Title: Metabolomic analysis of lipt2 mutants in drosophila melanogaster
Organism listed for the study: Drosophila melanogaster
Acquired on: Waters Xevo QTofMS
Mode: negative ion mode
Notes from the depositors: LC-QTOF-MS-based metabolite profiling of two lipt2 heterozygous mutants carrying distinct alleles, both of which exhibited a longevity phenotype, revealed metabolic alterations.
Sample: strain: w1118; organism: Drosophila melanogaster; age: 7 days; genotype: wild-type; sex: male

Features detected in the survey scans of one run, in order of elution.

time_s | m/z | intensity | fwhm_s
167 | 119.032 | 2.3e1 | 4
173 | 203.088 | 2.2e1 | 6
176 | 202.987 | 2.9e1 | 16
184 | 421.071 | 2.1e1 | 7
187 | 156.992 | 5.5e1 | 30
187 | 202.990 | 3.2e1 | 6
189 | 112.988 | 2.4e1 | 4
192 | 202.989 | 3.6e1 | 6
194 | 142.974 | 2.0e1 | 14
200 | 202.992 | 3.7e1 | 14
201 | 156.993 | 5.4e1 | 17
205 | 73.030 | 5.6e1 | 5
206 | 117.020 | 4.7e2 | 6
206 | 119.036 | 3.4e1 | 45
206 | 112.989 | 1.7e1 | 11
206 | 119.035 | 3.4e1 | 8
211 | 217.006 | 9.5e1 | 18
214 | 156.991 | 5.7e1 | 40
214 | 112.986 | 2.5e1 | 33
219 | 142.977 | 2.0e1 | 17
221 | 202.988 | 3.8e1 | 17
221 | 137.024 | 3.3e1 | 4
224 | 119.035 | 3.3e1 | 51
225 | 202.992 | 3.3e1 | 9
226 | 192.068 | 1.7e2 | 6
227 | 193.067 | 2.1e1 | 6
227 | 142.976 | 1.8e1 | 13
234 | 112.986 | 2.9e1 | 14
235 | 202.987 | 3.7e1 | 15
244 | 122.024 | 1.7e1 | 3
245 | 133.014 | 8.5e2 | 4
245 | 115.004 | 1.2e2 | 6
245 | 698.087 | 1.8e1 | 3
246 | 662.101 | 4.5e2 | 5
246 | 540.056 | 1.5e2 | 3
253 | 240.974 | 2.0e1 | 5
261 | 217.004 | 1.1e2 | 48
262 | 142.973 | 2.0e1 | 11
264 | 240.972 | 2.2e1 | 11
269 | 217.006 | 1.0e2 | 18
269 | 161.044 | 1.7e1 | 6
270 | 112.985 | 3.6e2 | 6
270 | 68.995 | 8.2e1 | 4
270 | 226.975 | 2.6e1 | 3
276 | 156.991 | 6.4e1 | 22
279 | 119.036 | 3.1e1 | 19
281 | 115.002 | 1.8e1 | 5
281 | 240.970 | 1.7e1 | 20
282 | 174.040 | 1.9e3 | 4
282 | 114.019 | 7.0e1 | 4
282 | 174.277 | 5.4e1 | 3
282 | 130.053 | 5.1e1 | 6
283 | 88.040 | 2.2e1 | 6
288 | 112.984 | 3.1e1 | 18
292 | 142.976 | 2.1e1 | 6
294 | 145.014 | 3.1e2 | 4
294 | 101.024 | 1.2e2 | 4
294 | 190.052 | 5.8e1 | 5
294 | 117.019 | 5.4e1 | 5
294 | 115.003 | 2.3e2 | 4
294 | 188.057 | 1.6e2 | 3
294 | 170.834 | 2.6e1 | 6
295 | 71.013 | 3.3e1 | 4
295 | 172.833 | 1.7e1 | 8
296 | 240.972 | 1.7e1 | 20
297 | 142.974 | 2.0e1 | 10
299 | 218.103 | 2.0e2 | 4
302 | 202.987 | 4.1e1 | 60
306 | 96.960 | 1.3e2 | 4
308 | 172.833 | 2.2e1 | 6
309 | 184.983 | 5.9e1 | 9
310 | 184.986 | 5.9e1 | 9
313 | 202.990 | 3.4e1 | 15
313 | 202.985 | 3.1e1 | 10
316 | 217.004 | 1.1e2 | 75
319 | 633.130 | 2.2e1 | 6
320 | 611.144 | 1.6e2 | 6
323 | 338.988 | 8.9e1 | 8
325 | 369.002 | 1.7e1 | 3
327 | 688.057 | 1.3e2 | 4
327 | 142.976 | 2.0e1 | 22
328 | 240.974 | 2.0e1 | 5
330 | 350.052 | 2.9e1 | 10
334 | 112.986 | 3.1e1 | 38
341 | 191.019 | 1.3e3 | 4
341 | 111.008 | 1.9e2 | 4
341 | 129.019 | 1.6e1 | 6
342 | 565.047 | 2.8e2 | 6
342 | 193.023 | 2.9e1 | 7
342 | 303.951 | 1.8e1 | 8
343 | 142.979 | 2.1e1 | 8
344 | 166.974 | 5.0e1 | 4
344 | 78.960 | 3.4e1 | 4
346 | 119.036 | 3.5e1 | 8
349 | 606.076 | 3.4e2 | 4
349 | 628.058 | 2.8e1 | 5
349 | 644.041 | 2.3e1 | 6
353 | 604.072 | 2.6e1 | 5
353 | 202.987 | 4.0e1 | 21
356 | 142.978 | 2.1e1 | 5
